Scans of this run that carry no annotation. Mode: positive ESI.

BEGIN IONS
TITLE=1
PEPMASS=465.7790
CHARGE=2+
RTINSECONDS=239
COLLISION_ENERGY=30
441.9332 15
287.1483 6
243.1238 9
239.1509 7
199.0969 13
195.1235 14
177.1127 16
157.0864 4
155.0703 20
151.0974 13
137.0608 9
134.0905 7
133.0864 100
131.0712 5
130.0869 9
113.0603 8
111.0445 26
99.0445 11
END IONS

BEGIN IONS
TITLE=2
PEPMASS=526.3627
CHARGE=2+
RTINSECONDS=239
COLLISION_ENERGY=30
869.5670 40
868.5577 78
585.3779 42
526.3607 100
485.2879 39
476.3190 30
385.2690 36
379.6239 24
376.2726 46
375.7692 85
335.2328 36
334.7318 67
285.1891 31
284.6861 27
284.1865 35
229.8589 26
202.1088 83
200.1650 44
184.1704 44
123.1175 75
END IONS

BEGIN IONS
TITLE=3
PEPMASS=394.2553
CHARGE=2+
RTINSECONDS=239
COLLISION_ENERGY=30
711.6833 11
429.3921 12
271.6923 12
177.1122 19
145.0867 13
143.0419 11
133.0863 72
102.4192 11
101.0603 20
89.0600 100
87.0443 12
END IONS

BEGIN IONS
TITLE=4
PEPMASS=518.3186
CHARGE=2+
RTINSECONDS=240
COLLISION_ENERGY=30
899.6088 13
471.1740 13
463.2957 13
287.1501 14
195.1233 16
178.9729 15
177.1133 19
137.0596 16
133.0865 100
117.0552 22
111.0447 17
END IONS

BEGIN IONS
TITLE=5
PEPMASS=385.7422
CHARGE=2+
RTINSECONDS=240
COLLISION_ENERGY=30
236.0078 12
167.6166 11
145.4716 10
133.0865 60
117.0553 15
110.9314 10
103.0396 44
102.0918 28
97.6948 10
89.0601 100
87.0444 12
END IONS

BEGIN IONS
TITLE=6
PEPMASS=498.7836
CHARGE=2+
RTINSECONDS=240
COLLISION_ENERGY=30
979.5392 32
891.4739 36
848.4561 50
847.4603 100
803.4318 89
759.3987 34
565.2838 23
516.8013 21
419.5679 22
349.1848 33
305.1577 42
261.1311 24
173.0786 33
155.0703 29
134.3790 20
133.0866 52
111.0447 33
END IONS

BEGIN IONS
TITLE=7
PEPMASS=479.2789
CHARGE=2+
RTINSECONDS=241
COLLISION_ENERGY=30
936.5142 23
935.5071 53
287.1504 15
271.2035 14
199.0976 12
177.1126 14
155.0718 25
133.0861 100
111.8132 12
111.0444 31
103.9489 14
102.5557 12
END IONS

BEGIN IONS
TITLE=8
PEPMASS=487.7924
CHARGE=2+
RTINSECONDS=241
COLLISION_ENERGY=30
548.3279 4
354.8365 4
217.9384 5
177.1135 12
155.0717 9
154.1353 4
147.0663 8
137.0599 6
133.0864 66
131.0707 11
113.0605 11
111.0448 13
103.0758 5
103.0393 100
END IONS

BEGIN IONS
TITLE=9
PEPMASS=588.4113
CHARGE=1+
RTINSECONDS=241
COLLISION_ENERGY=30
588.6555 1
588.6082 1
588.4109 100
588.1643 1
END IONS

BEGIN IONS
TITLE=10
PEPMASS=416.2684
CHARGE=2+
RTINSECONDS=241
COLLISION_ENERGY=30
177.1132 15
147.1021 8
145.0866 7
133.0865 72
101.0600 8
89.0600 100
END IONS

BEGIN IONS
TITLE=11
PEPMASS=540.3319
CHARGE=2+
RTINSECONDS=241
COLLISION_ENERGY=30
460.4706 14
373.8075 16
342.2429 13
202.1103 15
196.3820 14
177.1140 16
171.3865 12
133.0865 100
END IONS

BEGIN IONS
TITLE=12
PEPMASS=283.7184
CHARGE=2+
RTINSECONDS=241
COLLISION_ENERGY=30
453.3449 12
435.3344 7
340.2601 5
322.2500 14
228.1594 6
227.1752 5
226.1921 5
209.1655 14
115.0951 6
114.0916 100
113.1077 6
96.0811 8
END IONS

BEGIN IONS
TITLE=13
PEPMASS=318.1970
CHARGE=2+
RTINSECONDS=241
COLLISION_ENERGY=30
363.1282 9
191.9699 7
177.5647 7
177.1127 8
133.0860 37
124.0812 12
109.4173 8
102.0683 10
89.0599 100
87.0449 9
80.0548 23
74.2048 7
73.0288 31
71.6723 9
END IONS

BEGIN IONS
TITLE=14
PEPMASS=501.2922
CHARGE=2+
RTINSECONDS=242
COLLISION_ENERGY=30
981.5312 10
980.5352 26
979.5352 71
287.1496 6
243.1226 5
199.0978 9
195.1238 9
177.1129 15
155.0706 17
151.0975 5
137.0606 8
133.0864 100
131.0708 8
130.0866 8
113.0605 11
111.0446 29
END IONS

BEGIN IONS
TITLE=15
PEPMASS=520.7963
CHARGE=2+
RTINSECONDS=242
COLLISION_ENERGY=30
1023.5428 31
936.5272 22
935.5005 39
892.4832 36
891.4810 73
848.4578 43
847.4475 100
803.4265 54
704.8328 19
567.5205 17
442.0209 22
437.2385 18
393.2100 22
349.1860 20
261.1313 21
217.1059 26
177.1481 21
177.1134 21
173.0789 42
133.0866 70
133.0147 17
108.7573 15
END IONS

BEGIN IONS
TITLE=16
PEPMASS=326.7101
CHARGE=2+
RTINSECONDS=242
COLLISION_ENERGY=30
581.1650 10
405.2132 10
190.3172 10
185.4075 9
133.0867 47
110.7091 11
102.0683 14
89.0600 100
END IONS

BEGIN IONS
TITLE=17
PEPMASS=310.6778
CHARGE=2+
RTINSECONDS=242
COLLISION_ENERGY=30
507.2660 10
310.6780 76
302.1748 29
301.6727 100
293.1698 9
292.6677 17
260.1401 6
246.1213 5
245.6313 12
245.1307 49
204.6032 6
137.4140 5
129.9366 5
118.6194 7
114.0921 7
109.4091 6
96.0810 27
END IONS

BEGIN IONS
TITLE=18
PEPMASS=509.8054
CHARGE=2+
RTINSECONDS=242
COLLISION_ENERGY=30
287.1511 7
243.1238 10
239.1496 10
199.0981 10
195.1228 10
177.1126 16
175.0976 5
155.0707 17
151.0973 8
137.0602 12
134.0903 6
133.0865 100
131.0714 7
130.0870 8
113.0601 10
111.0444 24
END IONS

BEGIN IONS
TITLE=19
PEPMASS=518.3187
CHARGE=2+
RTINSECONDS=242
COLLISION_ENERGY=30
891.4700 4
520.2690 7
287.1509 5
243.1221 6
239.1498 5
199.0975 9
195.1233 14
177.1131 16
175.0980 6
155.0706 11
151.0980 6
139.4541 4
137.0592 7
134.0901 8
133.0862 100
131.0714 8
113.0603 13
111.0443 18
END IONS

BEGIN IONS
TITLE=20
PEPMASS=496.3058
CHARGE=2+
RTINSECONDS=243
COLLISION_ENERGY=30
327.2025 4
287.1497 4
283.1782 7
243.1241 6
239.1499 8
199.0957 6
195.1233 13
177.1126 20
175.0973 6
155.0710 15
151.0976 12
137.0606 7
134.0893 6
133.0864 100
131.0708 7
113.0603 6
111.0444 17
END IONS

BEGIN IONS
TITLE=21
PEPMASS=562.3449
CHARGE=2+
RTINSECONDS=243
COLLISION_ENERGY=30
639.1937 8
532.4417 9
287.1494 9
195.1230 10
177.1128 22
167.4110 7
161.0841 8
155.0713 8
150.2105 6
134.0898 10
133.0866 100
131.0715 11
117.0556 14
END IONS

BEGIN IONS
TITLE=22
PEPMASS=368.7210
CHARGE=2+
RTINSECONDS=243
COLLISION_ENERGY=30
443.5133 14
412.1866 14
190.9544 10
144.0784 15
133.0867 39
130.9092 11
122.0650 13
121.4258 12
111.0444 18
103.0396 31
102.2140 11
100.4373 10
99.0445 22
89.0600 100
87.0444 39
82.1022 11
END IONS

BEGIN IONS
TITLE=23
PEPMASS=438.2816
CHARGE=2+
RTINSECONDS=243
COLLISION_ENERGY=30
477.4620 7
177.1127 23
145.0864 14
133.0865 100
101.0602 21
END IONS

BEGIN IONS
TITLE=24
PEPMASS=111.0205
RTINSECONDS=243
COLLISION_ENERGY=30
97.0098 7
89.0022 6
88.0044 21
87.0043 100
77.9990 34
42.0340 20
END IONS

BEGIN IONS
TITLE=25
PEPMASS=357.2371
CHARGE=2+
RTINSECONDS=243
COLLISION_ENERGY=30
177.1132 9
146.0943 6
133.0866 50
124.0810 9
114.5668 4
114.2565 4
102.0677 19
89.0600 100
87.0443 9
80.0548 14
END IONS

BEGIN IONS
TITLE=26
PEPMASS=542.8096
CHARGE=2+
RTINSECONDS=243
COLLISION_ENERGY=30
936.5145 62
935.5121 94
892.4849 42
891.4697 100
847.4557 64
803.4290 37
437.2390 50
393.2136 52
349.1833 41
305.1591 35
261.1322 34
217.1057 31
133.0866 70
END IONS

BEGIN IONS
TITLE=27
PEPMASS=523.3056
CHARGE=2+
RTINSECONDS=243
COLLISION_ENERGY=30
1024.5723 24
1023.5668 66
746.4332 15
688.4898 14
310.3489 12
199.0981 19
179.1749 14
177.1132 25
155.0718 21
133.0864 100
122.9216 16
111.0447 34
END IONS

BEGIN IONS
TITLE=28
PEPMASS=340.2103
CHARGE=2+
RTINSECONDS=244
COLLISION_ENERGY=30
412.0250 5
322.2500 7
318.7141 5
209.1652 11
133.0864 34
132.1373 5
124.0810 8
114.0918 8
102.0681 20
89.0600 100
87.0444 7
80.5560 5
80.0547 18
73.0286 31
END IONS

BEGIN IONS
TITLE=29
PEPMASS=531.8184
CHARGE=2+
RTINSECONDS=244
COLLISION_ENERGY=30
716.0831 6
322.6271 8
195.1242 14
177.1132 19
175.0969 8
163.0968 8
161.6411 6
157.0884 7
155.0706 12
147.0658 13
137.0611 9
133.0863 100
131.0709 18
119.0702 8
113.0602 17
111.0441 19
END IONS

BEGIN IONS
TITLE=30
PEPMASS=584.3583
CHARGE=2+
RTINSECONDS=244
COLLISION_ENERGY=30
396.4199 8
355.8174 9
308.1622 8
284.1865 11
243.1236 10
217.6160 8
216.1248 15
199.0982 13
184.2939 8
177.1128 16
155.0712 11
154.6657 8
137.0606 10
133.0863 100
END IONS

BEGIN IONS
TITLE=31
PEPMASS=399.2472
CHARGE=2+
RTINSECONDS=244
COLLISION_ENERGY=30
787.2075 5
195.1228 5
177.1140 9
155.0711 7
144.0790 5
143.1074 5
136.4915 4
134.0899 4
133.0863 54
122.0654 6
111.0443 11
100.5637 4
99.0806 27
99.0444 5
89.0599 100
87.0445 28
END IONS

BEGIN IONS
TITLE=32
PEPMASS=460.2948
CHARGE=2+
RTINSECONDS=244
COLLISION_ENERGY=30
337.4297 4
288.4076 4
177.1134 26
158.0169 4
145.0862 9
133.0864 100
123.1178 5
108.0679 5
103.0759 5
102.0918 8
101.0602 15
END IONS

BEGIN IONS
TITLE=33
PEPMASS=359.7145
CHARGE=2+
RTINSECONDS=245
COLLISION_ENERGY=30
613.3416 24
570.3195 17
569.3159 65
525.2902 57
481.2651 28
202.1084 20
133.0866 36
123.1169 17
102.6265 16
101.0345 15
98.2557 15
91.5513 15
89.0601 100
END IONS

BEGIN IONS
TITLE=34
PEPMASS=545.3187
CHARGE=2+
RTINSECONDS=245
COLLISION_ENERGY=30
1068.5895 30
1067.5890 65
312.9642 10
266.4442 10
177.1121 20
137.0603 13
133.0864 100
END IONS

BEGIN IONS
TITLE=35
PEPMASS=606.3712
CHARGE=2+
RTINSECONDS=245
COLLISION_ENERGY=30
443.9147 11
412.4280 9
283.1780 11
207.7831 10
195.1232 21
180.9630 11
177.1118 18
155.0704 13
137.0605 12
133.0863 100
END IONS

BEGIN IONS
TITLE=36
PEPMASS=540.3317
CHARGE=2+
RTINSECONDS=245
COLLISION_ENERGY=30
283.1768 5
243.1243 5
239.1493 7
199.0978 8
195.1239 15
177.1128 20
155.0714 10
151.0973 6
137.0605 7
134.0899 6
133.0863 100
131.0709 6
113.0605 6
END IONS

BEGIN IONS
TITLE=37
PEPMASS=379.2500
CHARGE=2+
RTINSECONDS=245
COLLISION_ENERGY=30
177.1131 13
155.0991 4
146.0943 6
134.0891 5
133.0862 62
124.0813 13
102.0679 22
89.0600 100
87.0444 7
80.0547 18
END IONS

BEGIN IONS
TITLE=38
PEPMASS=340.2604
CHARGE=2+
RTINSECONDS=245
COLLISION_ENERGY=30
566.4301 12
548.4185 5
453.3457 11
436.3209 9
435.3343 11
340.2604 4
322.2499 15
228.1597 8
226.1919 5
209.1655 13
115.0952 6
114.0917 100
113.1077 6
96.0811 5
END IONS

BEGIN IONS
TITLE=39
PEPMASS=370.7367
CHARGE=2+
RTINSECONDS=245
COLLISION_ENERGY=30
665.9228 5
285.6057 4
214.2025 4
206.5831 5
177.1134 11
158.5529 5
135.8746 5
133.0863 56
132.2680 5
129.0559 8
124.0811 6
115.4320 5
102.0680 16
101.0597 6
90.0636 5
89.0599 100
87.0445 8
80.0548 18
END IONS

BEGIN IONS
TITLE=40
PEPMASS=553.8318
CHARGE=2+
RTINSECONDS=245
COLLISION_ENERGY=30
1098.9664 11
772.5564 9
651.8673 9
287.1473 10
189.4487 8
177.1132 24
155.0715 16
133.0864 100
131.0709 8
END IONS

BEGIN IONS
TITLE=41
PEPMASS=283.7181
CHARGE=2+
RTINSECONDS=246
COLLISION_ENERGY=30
486.2662 7
453.3436 15
322.2521 13
169.3871 6
150.1305 6
114.0917 100
111.8883 7
96.0811 11
89.0604 8
70.4563 6
END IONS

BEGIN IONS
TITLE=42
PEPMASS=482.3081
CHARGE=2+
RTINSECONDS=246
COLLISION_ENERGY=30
177.1131 22
145.0865 14
134.0901 5
133.0865 100
131.0711 4
130.0867 7
101.0602 17
END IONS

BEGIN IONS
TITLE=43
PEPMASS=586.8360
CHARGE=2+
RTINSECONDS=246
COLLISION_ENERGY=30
1168.6536 20
1067.5870 34
1024.5566 27
1023.5687 87
980.5367 40
979.5282 89
936.5062 34
935.4949 79
891.4776 32
847.4536 27
829.4363 36
697.3719 28
588.4108 64
481.2700 38
437.2373 64
393.2115 40
349.1846 34
305.1587 50
261.1328 30
217.1063 31
155.0731 21
133.0865 100
END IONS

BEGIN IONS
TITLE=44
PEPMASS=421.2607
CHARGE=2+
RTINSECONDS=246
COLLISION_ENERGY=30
397.7039 11
380.2043 12
335.9245 12
192.2633 9
133.0863 61
111.0443 18
99.0443 17
89.0600 100
END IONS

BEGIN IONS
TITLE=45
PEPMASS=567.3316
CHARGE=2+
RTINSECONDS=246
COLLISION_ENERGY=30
1112.6198 28
1111.6141 44
549.4208 59
548.4199 100
540.1353 11
485.2905 20
453.3489 30
436.3390 24
435.3331 58
341.2459 25
339.2763 11
323.2565 10
322.2508 62
263.6647 11
228.1605 37
226.1928 13
209.1653 49
195.1252 12
177.1135 12
155.0706 12
133.0865 73
120.8413 12
END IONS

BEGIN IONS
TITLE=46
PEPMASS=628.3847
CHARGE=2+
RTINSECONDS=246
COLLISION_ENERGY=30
828.8013 11
593.2319 11
562.6993 10
516.8542 11
449.4994 10
335.1674 12
243.1232 10
195.1228 12
177.1130 22
155.0715 15
139.9666 10
137.0615 15
133.0865 100
131.0707 10
END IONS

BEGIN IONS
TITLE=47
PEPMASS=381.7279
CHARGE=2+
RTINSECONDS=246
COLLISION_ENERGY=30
613.3416 64
569.3197 72
525.2911 53
481.2701 21
471.5540 20
177.1122 28
133.0868 43
105.8737 20
89.0600 100
END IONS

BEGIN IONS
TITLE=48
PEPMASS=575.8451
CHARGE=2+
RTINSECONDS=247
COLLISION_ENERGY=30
686.1722 6
540.5981 7
521.6723 7
514.8762 6
315.4202 6
177.1129 19
175.0970 11
163.0967 7
151.6913 6
147.0656 15
133.0864 100
131.0708 20
END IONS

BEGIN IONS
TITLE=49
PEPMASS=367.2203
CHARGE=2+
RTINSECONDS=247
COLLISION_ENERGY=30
507.2670 15
407.3094 9
367.2214 75
359.2153 15
358.7177 47
358.2159 100
349.2041 10
302.1738 30
301.6721 73
263.8032 10
245.1305 54
131.6382 9
131.4118 11
123.0133 9
116.4106 10
114.0922 21
96.0812 25
93.8847 10
END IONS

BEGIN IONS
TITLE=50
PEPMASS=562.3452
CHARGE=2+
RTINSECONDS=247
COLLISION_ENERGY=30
283.1782 4
243.1250 5
239.1504 7
199.0979 4
195.1230 14
177.1129 19
175.0970 7
155.0712 11
151.0976 7
137.0610 7
134.0901 8
133.0864 100
131.0703 5
END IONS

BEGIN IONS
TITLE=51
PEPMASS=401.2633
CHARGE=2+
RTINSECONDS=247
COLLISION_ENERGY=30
723.9510 4
177.1129 13
155.0998 4
133.0865 64
124.0816 7
102.0682 15
89.0600 100
87.0443 9
END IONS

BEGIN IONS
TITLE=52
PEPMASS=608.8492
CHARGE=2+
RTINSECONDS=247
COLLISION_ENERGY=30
1111.6224 30
1067.5842 82
1024.5619 43
1023.5572 100
980.5312 35
979.5284 72
947.5472 20
935.5082 57
785.4294 22
671.7773 20
604.4544 21
521.2617 21
437.2348 37
393.2121 50
363.4578 23
355.0683 27
349.1855 36
321.6910 22
305.1587 38
261.1324 40
154.3277 23
133.0868 94
END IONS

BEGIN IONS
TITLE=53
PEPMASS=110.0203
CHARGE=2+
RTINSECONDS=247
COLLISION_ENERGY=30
154.9908 6
131.9747 15
113.9640 25
110.0204 25
99.5125 7
98.5123 44
89.5070 39
88.0044 7
87.5056 5
87.0042 100
77.9990 42
END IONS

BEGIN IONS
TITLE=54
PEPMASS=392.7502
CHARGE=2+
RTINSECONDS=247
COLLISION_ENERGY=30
689.4026 5
532.7796 5
202.1095 8
192.1841 6
177.1141 8
171.5456 5
149.0245 11
143.5493 6
133.0864 47
124.0812 9
102.0681 13
97.3902 5
89.0600 100
87.0440 12
END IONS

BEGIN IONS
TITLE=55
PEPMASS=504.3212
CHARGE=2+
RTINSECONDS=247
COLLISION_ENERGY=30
531.5263 6
384.0475 5
177.1129 23
145.0866 10
133.0864 100
123.2495 5
119.6476 4
117.0923 5
END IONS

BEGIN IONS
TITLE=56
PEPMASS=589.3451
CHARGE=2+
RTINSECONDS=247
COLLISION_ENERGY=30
1156.6288 15
1155.6321 30
1146.0808 14
1036.6815 13
368.1085 14
133.0866 100
END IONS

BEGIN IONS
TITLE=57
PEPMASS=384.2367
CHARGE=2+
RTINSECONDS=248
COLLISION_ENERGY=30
313.4098 10
284.6838 11
251.3305 8
163.1038 8
162.2431 9
159.8698 8
134.7763 9
133.0866 36
123.1174 12
115.3989 9
102.0917 14
89.0601 100
87.0444 14
END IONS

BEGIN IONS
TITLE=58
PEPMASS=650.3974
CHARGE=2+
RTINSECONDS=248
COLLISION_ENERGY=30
642.6179 62
444.2468 49
177.1128 100
END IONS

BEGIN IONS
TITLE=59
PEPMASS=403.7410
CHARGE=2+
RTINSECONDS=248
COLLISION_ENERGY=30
658.3712 25
657.3682 32
614.3446 17
613.3420 54
609.6638 17
569.3149 42
552.9211 15
525.2903 28
370.9185 15
217.1872 15
177.1128 26
165.9922 16
133.0866 45
128.2493 18
89.0598 100
END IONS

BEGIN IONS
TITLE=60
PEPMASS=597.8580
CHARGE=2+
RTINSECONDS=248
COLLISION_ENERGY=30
499.7583 19
379.9382 22
323.4221 21
199.2699 17
199.0981 19
177.1129 20
147.1120 18
137.0607 17
133.0865 100
END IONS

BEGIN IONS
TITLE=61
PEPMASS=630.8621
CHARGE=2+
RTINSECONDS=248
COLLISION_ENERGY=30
1112.6002 65
1111.6155 59
1067.5764 97
1032.6549 48
1024.5548 38
1023.5605 100
979.5397 37
935.5078 50
785.4189 38
784.2480 33
481.2645 61
461.3737 33
437.2342 84
393.2111 59
349.1855 62
305.1547 39
190.6512 37
172.7721 30
164.1212 32
133.0867 98
END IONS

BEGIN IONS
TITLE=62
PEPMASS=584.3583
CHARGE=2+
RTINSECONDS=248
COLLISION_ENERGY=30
283.1780 7
239.1492 9
216.1246 8
195.1233 13
177.1130 22
157.0866 5
155.0715 11
151.0970 6
137.0604 7
134.0900 6
133.0865 100
131.0707 7
END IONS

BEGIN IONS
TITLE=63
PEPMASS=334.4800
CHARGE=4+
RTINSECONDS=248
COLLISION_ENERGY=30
710.4092 13
345.2401 20
302.1983 38
285.1851 22
284.6846 20
284.1886 18
245.1521 19
202.1087 100
193.1397 47
184.1701 19
184.1329 16
143.0949 32
END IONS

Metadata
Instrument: Thermo Orbitrap Exploris 120
Material: sterilized milk culture
Strain: isolate FR1
Treatment: thermophilic isolate inoculated, 55 C for 48 hours
Method: positive ion mode
Group: thermophile
Sample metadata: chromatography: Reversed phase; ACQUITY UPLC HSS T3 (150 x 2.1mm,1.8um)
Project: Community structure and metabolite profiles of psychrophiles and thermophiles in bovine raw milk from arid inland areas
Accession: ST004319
